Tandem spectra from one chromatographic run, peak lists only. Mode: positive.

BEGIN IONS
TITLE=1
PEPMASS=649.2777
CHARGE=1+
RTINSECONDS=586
530.1744 100
614.2498 70
632.3040 67
558.1793 65
576.1943 58
514.2445 53
588.2620 48
532.2093 41
631.4888 34
512.1655 29
420.1223 22
570.1861 11
630.7781 7
619.5054 5
613.3889 5
589.3297 5
336.1585 4
458.2122 4
603.3058 4
575.3262 3
513.1103 3
464.2874 3
529.3736 3
573.3788 3
558.8535 3
488.3083 3
497.3264 3
605.2847 3
430.2316 2
593.3754 2
476.1838 2
412.1966 2
568.1016 2
604.3000 2
564.3604 2
577.1729 2
END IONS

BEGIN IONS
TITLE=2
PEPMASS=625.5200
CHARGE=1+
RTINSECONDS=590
339.2390 100
341.2432 29
607.3021 23
608.2650 17
269.2077 7
531.2600 5
590.3333 5
440.3280 4
416.2388 4
203.1979 4
369.2606 3
340.2254 3
581.4113 3
616.6138 3
609.2621 3
458.2726 3
579.3842 3
519.1921 2
201.0793 2
563.2767 2
393.2386 2
199.0556 2
569.3766 2
313.2274 2
551.3317 2
241.1769 2
267.1209 2
343.2331 2
565.3005 2
475.3442 2
595.2957 2
597.3036 2
239.1514 2
582.3058 2
532.2049 2
415.2220 2
END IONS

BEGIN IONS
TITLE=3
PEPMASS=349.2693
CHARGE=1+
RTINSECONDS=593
279.1684 100
235.1364 28
331.1607 22
303.1935 12
317.1108 11
321.1539 6
305.2322 4
197.0772 4
307.0868 4
349.2736 3
293.1740 3
332.2006 3
255.0621 2
313.1559 2
289.1747 2
233.0817 1
227.0291 1
302.2332 1
214.0746 1
END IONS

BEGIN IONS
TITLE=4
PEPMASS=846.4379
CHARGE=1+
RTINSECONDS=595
661.6651 100
415.1486 86
432.2249 59
829.3073 36
586.4977 34
828.5792 27
811.4052 16
827.7275 14
283.0615 12
745.5686 11
759.6266 9
508.2644 9
563.8185 8
755.4548 8
771.0917 8
647.4210 7
793.3674 7
660.5249 7
758.2901 6
784.4781 6
507.3298 6
748.2363 5
788.8175 5
803.4090 5
643.6614 5
659.6483 5
459.2736 5
679.4780 5
691.6395 5
693.3170 5
808.3464 4
801.6651 4
774.5966 4
716.4507 4
810.4228 4
710.3580 4
END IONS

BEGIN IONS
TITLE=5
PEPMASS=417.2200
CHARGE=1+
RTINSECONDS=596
119.0498 100
120.0464 66
297.0915 22
121.0525 18
296.0952 17
126.9867 7
279.0834 7
278.0812 6
295.0751 6
399.2094 5
133.0290 5
127.9916 4
91.0618 4
134.0127 3
248.0632 3
281.1231 3
249.0703 3
280.1146 2
129.0127 2
277.0595 2
151.0309 2
92.0519 2
117.0661 2
261.0806 1
260.0572 1
134.9741 1
152.0569 1
247.1497 1
END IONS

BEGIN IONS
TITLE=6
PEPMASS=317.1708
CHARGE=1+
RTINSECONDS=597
299.1423 100
271.1517 33
261.1046 18
279.1656 17
289.1738 12
281.1679 8
243.2149 4
257.1300 4
300.1780 3
273.1337 3
253.2234 3
287.2193 2
223.1612 2
275.2036 2
247.1328 2
211.0711 2
197.1860 2
219.0698 2
239.1389 1
195.1926 1
280.1715 1
203.0411 1
245.1357 1
171.1295 1
285.1969 1
259.1451 1
198.2065 1
229.1887 1
189.1237 1
233.1312 1
205.1036 1
270.1893 1
225.1067 1
215.1697 1
END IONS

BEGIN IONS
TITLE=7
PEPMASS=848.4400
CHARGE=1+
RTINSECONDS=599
663.4943 100
830.5312 80
831.3856 72
649.5586 42
747.5650 36
785.3126 33
813.4310 31
416.2492 22
805.3171 22
433.1808 21
434.3226 18
715.2557 18
767.2857 17
812.4146 16
802.3654 16
417.2371 16
778.7195 16
671.3846 16
787.0732 13
415.2195 12
829.6904 12
795.4952 11
636.9393 11
283.0038 11
806.2599 10
820.3495 9
793.3172 9
666.9432 9
777.3161 9
588.6981 9
221.9675 8
761.6136 8
832.5451 8
462.1743 8
590.4428 8
788.4498 8
END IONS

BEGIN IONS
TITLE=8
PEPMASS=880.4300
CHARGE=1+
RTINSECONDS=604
665.3565 100
845.4120 41
862.4102 36
450.2542 27
863.3812 10
451.2657 6
666.2830 6
820.4604 5
793.5127 5
383.3900 5
836.3804 4
711.4589 4
666.9489 4
779.8010 3
631.1074 3
844.5632 3
469.1252 3
695.6282 3
663.9600 3
470.2289 3
579.8168 3
800.4657 2
787.3015 2
864.2098 2
537.5320 2
857.1218 2
775.4737 2
757.4150 2
852.7718 2
659.5035 2
809.6067 2
441.7056 2
834.5385 2
316.1319 2
639.3060 2
692.4391 2
END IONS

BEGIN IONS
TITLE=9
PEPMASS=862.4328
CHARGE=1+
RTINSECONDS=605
827.4477 100
844.5678 94
677.5632 65
845.4988 62
818.4590 42
651.6172 20
602.4343 19
695.4478 14
799.3710 12
802.5691 12
788.5754 11
775.6025 11
857.2028 10
689.2153 10
609.2603 10
789.7588 9
846.7741 9
663.6531 9
675.8954 9
639.3301 9
475.2238 8
771.3730 8
807.6606 8
617.3493 8
797.3495 8
652.5443 7
834.5056 7
751.4015 6
836.0778 6
809.7040 6
851.3516 6
468.2821 5
750.2261 5
541.4499 5
588.9379 5
776.5139 5
END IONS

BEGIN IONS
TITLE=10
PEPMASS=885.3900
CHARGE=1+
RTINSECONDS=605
454.1506 100
453.1650 65
625.4985 64
455.1548 63
282.9722 25
603.6555 12
867.4648 10
850.4412 7
868.3484 5
624.5918 4
643.5472 3
866.7988 3
700.7202 2
369.2169 2
857.9095 2
811.6992 1
626.3100 1
841.4990 1
849.3920 1
341.3700 1
699.6880 1
875.9045 1
313.2603 1
623.5227 1
853.5038 1
832.5140 1
605.6730 1
627.6842 1
797.5872 1
284.0020 1
280.0912 1
END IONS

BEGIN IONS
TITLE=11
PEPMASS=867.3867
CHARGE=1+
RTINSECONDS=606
437.2117 100
453.1678 78
849.4326 52
850.3966 19
607.6013 18
832.5304 14
585.6198 13
831.2980 7
282.9536 7
682.6470 6
807.4515 5
789.5154 5
811.3732 4
767.1388 4
505.2815 4
835.3820 4
733.3663 4
858.0081 4
823.5428 4
699.2739 4
758.0735 3
761.9673 3
687.3931 3
821.5417 3
822.9137 3
697.2962 3
681.4610 3
785.3650 3
837.2939 3
747.3963 3
776.2073 3
623.7213 2
773.2538 2
735.3481 2
731.3832 2
690.3520 2
END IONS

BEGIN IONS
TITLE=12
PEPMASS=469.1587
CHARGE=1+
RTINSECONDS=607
319.0797 100
451.2133 22
321.1016 11
409.2292 5
452.2237 4
460.8128 4
423.1960 3
450.2659 3
433.2370 3
132.9970 3
413.1544 2
297.0789 2
408.2605 2
395.1602 2
275.0858 2
279.1145 2
441.2119 2
335.0804 2
367.1724 2
369.1658 2
425.1814 2
261.0968 1
439.2484 1
427.2483 1
339.9444 1
305.0729 1
293.1877 1
397.1500 1
341.0595 1
END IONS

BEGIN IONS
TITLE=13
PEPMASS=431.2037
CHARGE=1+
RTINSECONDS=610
297.1170 100
135.0365 97
413.1969 49
119.0284 30
279.1292 21
281.0958 17
280.0658 12
133.0867 5
414.2059 4
342.9451 3
295.1636 3
320.9229 2
134.0867 2
311.1667 1
267.2739 1
385.2044 1
120.0828 1
298.0795 1
411.4297 1
107.1355 1
129.0711 1
121.0605 1
263.3063 1
END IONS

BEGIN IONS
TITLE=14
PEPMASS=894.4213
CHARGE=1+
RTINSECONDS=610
876.2957 100
877.3749 99
859.5125 94
841.5200 45
612.6147 39
760.4985 29
834.6394 20
801.1764 20
611.5647 19
709.6426 18
634.6031 16
652.5472 16
838.4466 16
577.2304 14
851.5396 13
651.6241 13
858.7208 12
571.3682 12
758.3480 12
633.6772 11
878.5474 11
864.5118 11
764.5638 11
551.3234 11
793.1894 11
743.2271 10
287.1204 10
387.1570 10
283.0524 10
850.6179 10
848.4896 9
656.5683 9
689.2684 9
572.2891 9
462.4044 9
845.5959 9
END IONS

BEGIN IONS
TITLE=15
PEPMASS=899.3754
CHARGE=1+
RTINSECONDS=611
881.5026 100
639.5712 76
453.2598 56
749.2340 38
882.6059 33
469.2408 26
855.5002 16
714.6000 16
601.2427 13
863.7016 13
864.4431 12
487.1402 10
412.1461 9
757.1257 9
853.4504 9
619.2849 9
760.0139 9
779.1907 8
299.0983 8
869.4078 8
723.1083 7
283.0475 7
705.1366 7
763.4614 7
682.3605 7
736.4431 6
471.2364 6
814.5034 6
617.6593 6
643.2255 6
765.3328 6
825.7288 6
805.3125 6
437.2710 6
583.3217 5
611.3768 5
END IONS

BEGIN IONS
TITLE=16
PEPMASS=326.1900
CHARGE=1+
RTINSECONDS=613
207.0465 100
309.1146 30
225.0633 19
165.0200 16
179.0444 11
308.1823 9
291.0844 9
177.0050 8
195.0099 6
265.1311 6
153.0164 5
253.0601 5
263.1238 5
150.9503 4
307.1341 4
197.0521 3
235.0478 3
280.1413 3
224.0734 3
281.1248 3
223.0743 2
255.1188 2
269.0545 2
141.0412 2
189.0472 1
270.0848 1
167.0005 1
149.1165 1
290.1915 1
135.0390 1
279.1281 1
298.1846 1
251.1193 1
126.9726 1
139.0288 1
294.2026 1
END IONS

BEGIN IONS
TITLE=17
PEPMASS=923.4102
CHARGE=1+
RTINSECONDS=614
905.3665 100
663.5044 71
906.3571 28
773.3696 27
888.5069 21
625.2089 17
879.7518 16
877.3961 16
681.4926 12
893.3303 12
895.5107 12
627.5330 11
867.5296 10
493.1613 10
880.5467 10
298.8195 9
649.5767 9
494.1937 9
343.2278 9
863.4427 9
817.3779 8
851.3076 8
475.4252 8
891.1779 7
829.2102 6
789.2971 6
567.1931 6
779.4526 6
369.2112 6
562.4705 6
453.1147 6
775.4664 6
887.6236 5
759.3262 5
643.2316 5
665.6525 5
END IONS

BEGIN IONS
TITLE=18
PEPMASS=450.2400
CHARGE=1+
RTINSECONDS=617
433.1748 100
432.2381 37
394.0598 26
415.1884 9
441.3058 7
393.0822 7
431.2670 7
383.2828 6
380.2531 5
361.1869 4
404.1567 4
379.2513 4
414.1898 4
299.0862 3
237.1627 3
387.1938 3
422.2564 3
209.1163 2
233.1646 2
298.1699 2
113.0683 2
395.1488 2
389.3898 2
434.1216 2
303.1670 2
406.2008 2
377.2292 2
390.2743 2
339.1227 2
316.1978 2
403.3380 2
349.2072 2
313.1539 1
407.2741 1
335.1587 1
376.1731 1
END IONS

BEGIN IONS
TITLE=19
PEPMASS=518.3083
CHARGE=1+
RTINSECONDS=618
501.2339 100
483.2933 54
500.3204 49
472.2561 9
509.6029 7
465.3002 6
499.3042 6
462.3321 5
297.0915 4
430.2508 4
253.1357 4
183.9364 4
482.3080 4
443.2494 4
502.2118 4
431.2874 4
442.2606 4
488.3851 4
474.2944 4
490.2854 4
475.3474 3
424.2356 3
458.2960 3
461.2671 3
427.2287 3
412.2445 3
487.3164 3
425.1381 2
459.2953 2
510.2203 2
323.1711 2
455.2914 2
445.2373 2
486.4035 2
383.1666 2
399.3459 2
END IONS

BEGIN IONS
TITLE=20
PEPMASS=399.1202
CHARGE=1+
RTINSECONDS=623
381.1852 100
399.1144 72
119.0469 40
297.1334 31
249.0762 29
299.1171 25
285.1134 24
329.1389 19
187.0952 15
213.0424 13
363.2051 13
353.2716 12
133.0180 11
382.2127 10
371.2109 7
284.0809 6
369.1903 6
380.2499 5
343.1998 5
195.0352 5
357.1209 5
219.0208 5
339.1464 5
361.2751 4
293.1847 4
263.1603 4
328.1557 3
255.1758 3
283.1360 3
352.3192 3
367.2087 3
355.1423 3
327.1306 3
325.1085 3
199.1613 3
203.1426 2
END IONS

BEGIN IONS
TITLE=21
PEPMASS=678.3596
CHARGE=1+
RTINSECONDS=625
661.4296 100
493.2625 22
184.0030 16
660.4149 13
678.3506 9
643.3182 6
659.6680 2
291.2334 2
617.4378 2
632.2132 2
642.3711 2
634.3947 1
535.4841 1
335.2651 1
622.2278 1
662.3077 1
618.2951 1
573.4601 1
END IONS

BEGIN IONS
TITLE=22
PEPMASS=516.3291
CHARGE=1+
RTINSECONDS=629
499.2488 100
498.2008 31
481.3626 25
375.2390 12
486.3241 12
415.1746 9
470.2504 8
460.3475 6
138.1195 6
480.7385 5
293.1731 5
321.2235 4
382.2139 3
456.2944 3
416.2364 3
461.2948 2
455.2242 2
410.3904 2
322.2570 2
500.3030 2
471.2603 2
472.3675 2
355.3659 2
373.3549 2
473.1620 2
489.1901 2
445.2506 2
427.8974 2
267.1635 2
436.2781 2
474.4094 2
453.2300 2
280.2622 2
458.3341 2
454.3988 1
440.2803 1
END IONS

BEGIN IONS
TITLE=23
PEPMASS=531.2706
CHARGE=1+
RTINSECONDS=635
411.1557 100
307.0734 69
235.1063 69
397.1757 54
243.0409 31
119.0317 31
132.9831 28
279.0679 17
261.0564 11
237.0999 9
247.0923 6
217.0403 5
295.0563 4
199.0616 4
277.0422 4
157.0095 4
245.0561 4
151.0030 3
187.0050 3
229.0665 3
205.0339 2
253.0704 2
513.2197 2
220.1474 2
395.1560 2
171.1346 2
177.0112 2
211.0809 2
110.9957 1
159.1389 1
129.0020 1
379.2032 1
183.1045 1
END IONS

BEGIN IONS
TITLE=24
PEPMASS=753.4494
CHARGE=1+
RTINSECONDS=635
339.1942 100
736.5028 98
693.4402 69
753.4502 64
293.1375 46
735.3013 40
233.0717 34
437.2163 24
279.1250 22
697.3354 9
721.3640 8
338.2536 7
393.1893 7
723.3979 7
718.4291 6
340.0045 6
717.3943 6
541.1954 6
649.5408 5
707.5008 5
639.2540 4
492.6958 4
648.6208 4
710.3749 4
709.4256 4
604.1253 4
679.3665 4
591.5702 4
722.3996 4
634.5743 3
675.4308 3
567.8401 3
743.9818 3
441.2108 3
413.2131 3
725.7057 3
END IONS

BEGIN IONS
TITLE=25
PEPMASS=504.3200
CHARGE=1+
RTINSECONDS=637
487.2509 100
469.1251 33
415.1950 24
486.2239 21
419.3294 8
430.2218 7
459.2617 6
416.1281 5
417.2106 3
458.3265 3
460.1942 3
413.2663 2
385.1139 2
410.1596 2
363.2380 2
448.2493 2
370.1922 2
451.3456 2
443.3723 2
441.2291 2
432.2618 1
414.2611 1
281.9847 1
295.1398 1
431.4214 1
488.2288 1
444.3601 1
281.1675 1
316.1143 1
299.0407 1
469.9847 1
485.1959 1
457.2938 1
426.5211 1
411.2970 1
466.3622 1
END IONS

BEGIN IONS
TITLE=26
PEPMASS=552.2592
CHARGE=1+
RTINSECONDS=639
534.2673 100
137.9722 46
535.3050 19
119.9941 15
516.2625 11
415.2526 9
543.4167 5
479.2291 4
517.2985 4
418.2222 2
411.3363 2
423.1366 2
535.9948 1
441.1885 1
END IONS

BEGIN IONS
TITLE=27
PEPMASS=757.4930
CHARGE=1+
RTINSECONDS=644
343.1360 100
739.3661 46
740.3616 40
437.2009 23
722.4210 21
603.6048 15
711.2997 11
184.0438 8
727.5349 7
713.5699 6
697.4435 6
659.5637 6
721.5249 6
686.3803 5
307.2249 5
729.5323 5
623.4158 5
726.3082 4
663.3829 4
741.4843 4
651.3412 4
339.3522 4
617.5535 4
569.2261 4
269.1121 4
622.6811 3
652.4327 3
743.4557 3
704.2889 3
693.4468 3
341.2444 3
681.5184 3
607.3868 3
683.6246 3
323.9651 3
701.3314 3
END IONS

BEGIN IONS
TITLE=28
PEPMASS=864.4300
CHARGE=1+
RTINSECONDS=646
847.6438 100
846.5302 74
653.6879 56
679.7068 40
625.3880 19
766.6248 19
708.5450 18
744.6047 17
821.5261 16
777.4194 16
607.2003 16
818.5323 15
811.5217 15
829.5200 15
805.1066 14
820.3309 14
710.5812 14
678.9714 12
453.0727 12
579.2668 11
728.2911 11
515.3367 11
848.3594 11
373.2628 10
773.3523 10
836.2611 9
745.7220 9
686.6320 9
668.4375 8
789.3369 8
737.2408 8
449.2823 8
786.3275 8
828.5469 7
523.0612 7
566.3425 7
END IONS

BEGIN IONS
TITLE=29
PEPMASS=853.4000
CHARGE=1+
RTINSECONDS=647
438.1740 100
439.1696 78
437.1652 68
836.5027 7
654.5622 6
835.4147 5
668.5362 3
423.1962 3
439.9628 2
653.4669 2
834.6170 2
793.3451 2
667.8459 1
554.3131 1
453.2415 1
END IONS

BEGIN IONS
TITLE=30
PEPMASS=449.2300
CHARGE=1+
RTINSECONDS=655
432.1804 100
393.0635 51
431.2543 26
392.0957 9
379.2173 5
403.1810 4
433.0657 3
233.0977 3
413.1763 3
221.0413 3
430.3440 3
375.1960 3
393.7269 3
335.3163 2
389.2411 2
391.1430 2
421.2650 2
417.1265 2
414.2571 2
368.4241 2
419.2204 2
297.1417 1
405.2324 1
351.1510 1
347.1656 1
259.1608 1
239.1391 1
299.1638 1
313.1609 1
407.2349 1
340.1583 1
315.0856 1
298.2183 1
377.1651 1
440.5197 1
331.1591 1
END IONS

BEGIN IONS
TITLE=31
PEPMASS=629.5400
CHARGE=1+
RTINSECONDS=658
341.2690 100
342.2625 75
343.2669 38
629.5394 37
345.2231 36
612.2081 24
271.1764 11
289.1817 10
611.2900 8
586.8201 7
267.1986 7
270.1646 4
203.1078 4
573.4067 4
555.5354 4
175.0816 4
163.0544 4
269.1550 4
327.2848 4
201.1002 3
609.5344 3
145.0131 3
173.0789 3
189.0960 3
339.3366 3
187.0851 3
130.9932 2
344.2347 2
177.1203 2
594.3146 2
159.1382 2
204.1146 2
583.2768 2
537.5764 2
205.1378 2
229.1258 2
END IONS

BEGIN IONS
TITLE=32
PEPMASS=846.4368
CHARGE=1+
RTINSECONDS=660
415.2374 100
432.2488 77
661.7694 25
829.5617 17
828.1864 9
811.2021 7
562.2681 6
659.6893 6
469.2696 6
731.5154 5
600.3321 5
818.6845 5
647.5487 5
625.3325 4
566.1984 4
711.4553 4
507.3463 4
753.4349 4
453.3259 3
663.2207 3
277.1078 3
295.0941 3
733.2870 3
699.2028 3
564.7018 3
693.6534 2
755.4791 2
828.7877 2
503.5636 2
483.4960 2
737.4962 2
712.4662 2
489.2382 1
END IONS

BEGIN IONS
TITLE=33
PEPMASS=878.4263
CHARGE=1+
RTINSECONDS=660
861.3823 100
860.3647 29
768.2992 20
554.6950 18
843.4544 18
744.3758 16
778.3648 15
686.4261 13
652.4945 12
743.2639 12
434.3610 11
663.5422 11
481.3102 10
650.4075 10
835.8114 10
758.2755 10
693.5964 9
399.2627 9
643.5228 9
217.2002 9
713.3962 9
609.5216 8
793.4558 8
347.4228 8
590.7344 7
784.2205 7
822.4117 7
689.2690 6
842.4861 6
562.4860 6
834.5782 6
625.1821 6
873.8323 6
700.4735 6
457.2629 6
610.6597 5
END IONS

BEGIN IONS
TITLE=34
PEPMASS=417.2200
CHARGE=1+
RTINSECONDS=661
119.0850 100
120.0883 65
121.0916 16
417.2232 2
END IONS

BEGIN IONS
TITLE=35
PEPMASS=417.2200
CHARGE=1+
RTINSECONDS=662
119.0307 100
120.0361 71
297.0726 25
121.0458 19
296.0491 17
279.0829 9
126.9703 8
278.0930 5
132.9971 5
295.0566 5
399.2659 4
127.9751 3
133.9769 3
91.0332 3
277.0390 3
281.1401 3
128.9523 2
280.0889 2
249.0255 2
150.9986 2
117.0109 2
248.0376 2
247.0261 2
134.9393 2
92.0468 2
260.1346 1
261.0562 1
144.9919 1
152.0208 1
115.0307 1
97.0867 1
END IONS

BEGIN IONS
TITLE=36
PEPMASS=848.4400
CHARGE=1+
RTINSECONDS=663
747.4747 100
649.5209 79
416.2141 34
415.2568 34
222.0561 28
417.2188 25
831.4797 24
663.6039 20
813.3970 16
761.5405 14
830.6498 14
817.4368 14
627.5060 14
383.1248 14
434.2529 12
432.4161 11
629.4676 10
785.5029 10
651.0064 9
749.7322 9
821.1114 9
802.4954 8
566.2644 8
588.4917 8
433.2533 8
815.3647 8
667.6097 7
460.1605 7
735.4469 7
805.3945 7
791.5170 6
729.4427 6
614.3436 6
437.5236 6
398.3973 6
260.1771 6
END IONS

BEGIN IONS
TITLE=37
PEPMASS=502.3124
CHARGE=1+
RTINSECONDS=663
485.3078 100
484.2553 22
415.2010 19
429.2149 17
467.2876 11
428.3400 6
361.1363 6
373.1560 5
413.2065 3
466.3936 3
491.1987 3
195.1644 3
372.1718 3
483.4225 3
472.1952 3
391.2009 3
446.3251 2
447.2371 2
355.2332 2
456.3840 2
323.0981 2
493.3248 2
432.2875 2
458.2903 2
443.2021 2
430.1427 2
411.2083 2
440.4554 2
431.0365 2
425.2484 2
442.3250 2
309.2144 1
494.2365 1
444.0324 1
409.2264 1
459.3812 1
END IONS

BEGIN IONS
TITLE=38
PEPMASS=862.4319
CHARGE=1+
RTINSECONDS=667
677.6204 100
651.5690 42
845.5602 28
827.4249 24
844.6101 22
655.6185 22
764.4123 18
818.5245 17
448.2350 14
208.0252 14
775.3796 14
792.6072 13
538.4752 13
771.4681 11
283.1701 10
547.4424 10
610.4907 9
786.6144 9
557.2747 8
797.4979 8
209.0797 8
834.4199 8
580.6843 8
799.5364 8
807.4943 7
414.3412 7
603.5524 6
763.2957 6
745.5197 6
820.3719 5
831.0622 5
602.6662 5
581.3768 5
802.8209 5
597.6580 5
431.3807 5
END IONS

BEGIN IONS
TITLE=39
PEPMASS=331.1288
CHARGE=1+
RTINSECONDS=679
275.0315 100
174.9992 62
231.0250 37
313.1629 28
83.0700 9
226.9820 8
181.0047 6
312.2170 6
303.1606 5
331.1253 4
285.1342 4
271.1343 3
301.1584 3
101.0571 3
295.1693 3
293.1919 3
289.1354 2
274.1574 2
249.0910 2
287.1123 2
314.1615 2
253.0365 2
245.1197 1
261.1620 1
243.1242 1
232.0086 1
225.1074 1
257.0719 1
END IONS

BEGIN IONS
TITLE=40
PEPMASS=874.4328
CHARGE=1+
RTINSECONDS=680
689.5823 100
857.4844 76
741.3881 67
856.4658 57
839.4976 46
614.5376 41
559.3135 36
740.2925 29
787.4360 28
773.5756 24
283.0289 15
738.6072 13
830.5251 12
675.5593 12
783.4010 11
592.6125 11
821.4796 11
737.8143 10
707.4685 9
569.2960 8
838.8101 8
606.6227 8
844.4878 6
765.3738 6
812.6748 6
760.4957 6
776.5644 5
818.3497 5
613.3675 5
653.9847 5
858.3950 5
589.3430 5
811.4237 5
822.6575 4
607.2748 4
723.3796 4
END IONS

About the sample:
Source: Homo sapiens
Mass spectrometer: LTQ Orbitrap Velos
Study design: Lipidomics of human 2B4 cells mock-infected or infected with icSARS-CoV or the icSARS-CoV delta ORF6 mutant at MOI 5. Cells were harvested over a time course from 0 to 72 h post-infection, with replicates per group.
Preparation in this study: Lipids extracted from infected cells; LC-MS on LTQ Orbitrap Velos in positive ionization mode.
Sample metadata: treatment: icSARS-CoV infection; dose: MOI 5; strain: 2B4; method: lipidomics, positive ionization, LTQ Orbitrap Velos; material: cells; time: 48 h post-infection
Project: Lipidomics charactarization of SARS infected 2B4 cells positive ionization
